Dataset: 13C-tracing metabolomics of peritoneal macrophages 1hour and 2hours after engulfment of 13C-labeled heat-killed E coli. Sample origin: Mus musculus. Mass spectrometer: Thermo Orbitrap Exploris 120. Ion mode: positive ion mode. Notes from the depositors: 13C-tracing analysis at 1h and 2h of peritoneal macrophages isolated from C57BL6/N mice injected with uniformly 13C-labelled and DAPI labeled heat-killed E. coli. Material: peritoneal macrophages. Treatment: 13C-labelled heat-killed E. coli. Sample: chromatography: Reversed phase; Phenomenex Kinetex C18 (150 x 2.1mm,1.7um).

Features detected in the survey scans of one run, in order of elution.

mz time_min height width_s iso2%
386.327 2.07 1.1e5 2 -
210.185 2.07 1.0e5 2 -
369.204 2.07 7.0e4 2 -
393.740 2.07 5.8e4 10 -
185.154 2.07 4.8e4 4 -
749.532 2.07 4.1e4 4 -
798.630 2.07 3.8e4 3 -
153.127 2.07 3.8e4 3 -
424.342 2.07 2.2e5 2 -
376.306 2.07 2.0e5 2 -
375.212 2.07 1.4e5 2 -
277.216 2.07 1.3e5 2 -
185.117 2.07 6.9e4 2 -
211.133 2.07 6.5e4 2 -
348.274 2.07 6.5e4 1 -
810.527 2.07 6.1e4 21 -
185.190 2.07 5.5e4 3 -
183.138 2.07 4.5e4 2 -
239.201 2.07 4.2e4 5 -
260.168 2.07 1.9e5 3 -
258.279 2.07 1.4e5 3 -
192.138 2.07 1.3e5 2 -
470.309 2.07 7.5e4 2 -
387.168 2.07 5.9e4 1 -
99.014 2.07 5.0e4 2 -
461.273 2.07 3.9e4 1 -
531.328 2.07 3.7e4 4 -
165.127 2.07 3.6e4 2 -
398.341 2.08 1.5e5 11 -
701.560 2.08 1.2e5 13 -
341.196 2.08 9.0e4 1 -
169.159 2.08 5.1e4 6 -
797.529 2.08 3.9e4 7 -
323.183 2.08 3.8e4 2 -
371.327 2.08 5.8e5 2 -
109.522 2.08 2.5e5 21 -
76.039 2.08 1.4e5 4 -
255.232 2.08 1.4e5 6 -
701.532 2.08 6.3e4 19 -
87.055 2.08 5.4e4 5 -
